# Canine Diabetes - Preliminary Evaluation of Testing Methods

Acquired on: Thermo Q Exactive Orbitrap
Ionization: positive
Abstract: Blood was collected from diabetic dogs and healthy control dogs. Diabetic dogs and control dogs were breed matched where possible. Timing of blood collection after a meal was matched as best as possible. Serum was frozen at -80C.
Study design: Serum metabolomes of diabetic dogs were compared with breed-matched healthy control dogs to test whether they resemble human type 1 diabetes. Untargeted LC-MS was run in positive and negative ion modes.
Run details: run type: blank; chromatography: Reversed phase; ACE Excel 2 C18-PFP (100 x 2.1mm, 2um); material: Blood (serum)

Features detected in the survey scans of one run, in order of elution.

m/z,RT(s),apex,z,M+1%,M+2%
89.0597,409,9.2e4,-,-,-
143.0393,410,4.6e5,-,-,-
187.0938,410,1.3e5,-,-,-
99.0138,411,2.6e5,-,-,-
165.1126,411,1.4e5,-,-,-
77.9985,411,1.5e5,-,-,-
90.5486,411,9.8e4,-,-,-
210.1119,412,1.9e5,1,16,-
266.1207,412,3.6e5,1,17,-
90.5038,412,1.0e5,-,-,-
211.0937,412,1.3e5,-,-,-
111.0436,414,4.3e5,1,7,-
129.0542,414,2.0e5,-,-,-
212.2059,416,4.6e5,2,29,-
183.0990,416,1.7e5,-,-,-
130.0650,416,2.3e5,-,-,-
141.8065,417,2.4e5,-,-,-
166.0861,417,1.0e5,-,-,-
178.1222,418,5.1e5,1,13,-
90.5068,418,1.3e5,-,-,-
102.0621,418,1.2e5,-,-,-
83.5169,420,1.3e5,-,-,-
102.0074,420,1.3e5,-,-,-
102.0054,421,1.3e5,-,-,-
134.0444,421,2.5e5,-,-,-
183.0624,421,1.8e5,-,-,-
82.0221,422,3.3e5,-,-,-
134.0361,422,4.8e5,-,-,-
129.0547,422,3.0e5,-,-,-
111.0435,422,2.3e5,-,-,-
122.5281,422,1.3e5,-,-,-
168.1016,422,1.1e5,-,-,-
99.0138,423,2.6e5,-,-,-
208.1326,423,1.7e5,-,-,-
147.0650,423,1.1e5,-,-,-
266.0110,423,1.9e5,-,-,-
83.5168,423,1.3e5,-,-,-
239.1482,424,5.4e5,1,11,-
261.1301,424,5.3e5,1,14,-
256.1747,424,3.9e5,1,12,-
268.0089,424,1.7e5,-,-,-
284.2060,424,1.6e5,1,15,-
102.0062,424,1.4e5,-,-,-
166.1223,424,9.8e4,-,-,-
136.0729,424,2.4e5,-,-,-
135.0439,425,1.4e5,-,-,-
90.5064,425,1.1e5,-,-,-
113.0595,425,7.5e5,1,7,-
126.0386,425,2.5e5,-,-,-
185.1279,426,1.4e5,-,-,-
83.5169,426,1.4e5,-,-,-
150.0910,427,2.3e5,-,-,-
111.0433,427,9.8e4,-,-,-
82.0221,427,3.9e5,-,-,-
180.1378,427,1.7e5,1,15,-
282.1156,428,1.9e5,1,17,-
90.5484,428,1.0e5,-,-,-
90.5064,429,1.2e5,-,-,-
166.0860,429,2.6e5,-,-,-
184.0963,430,3.6e5,1,12,-
138.0910,431,1.0e5,-,-,-
129.0543,431,9.9e4,-,-,-
90.5068,432,1.5e5,-,-,-
129.0542,432,1.5e5,-,-,-
102.0622,433,1.6e5,-,-,-
218.9837,433,1.2e5,-,-,-
138.1274,433,9.7e4,-,-,-
203.0909,434,1.3e5,-,-,-
181.0831,434,4.2e5,1,9,-
102.0068,434,1.5e5,-,-,-
102.0064,435,1.5e5,-,-,-
83.5169,436,1.6e5,-,-,-
188.1277,436,1.2e5,-,-,-
95.0438,437,1.5e5,-,-,-
178.1222,437,1.5e5,-,-,-
88.0757,437,2.8e5,-,-,-
90.5064,437,1.3e5,-,-,-
136.1119,438,6.8e5,-,-,-
99.0138,438,2.6e5,-,-,-
102.0604,438,1.6e5,-,-,-
90.5486,438,9.8e4,-,-,-
82.0221,439,4.2e5,-,-,-
305.1561,439,3.8e5,1,16,-
283.1744,439,2.8e5,1,15,-
161.0645,439,9.6e4,-,-,-
300.2008,440,7.3e5,1,16,-
102.0063,440,1.7e5,-,-,-
328.2318,440,1.1e5,-,-,-
79.0178,440,5.3e5,-,-,-
139.1227,440,1.3e5,-,-,-
223.0935,440,2.4e5,1,11,-
312.1260,440,1.1e5,1,23,-
192.1378,441,5.6e5,1,13,-
83.5168,441,1.6e5,-,-,-
82.0221,441,4.2e5,-,-,-
152.1066,442,1.0e5,-,-,-
90.5067,442,1.4e5,-,-,-
148.0722,442,2.2e5,-,-,-
222.0946,442,1.5e5,-,-,-
225.1092,442,1.5e5,-,-,-
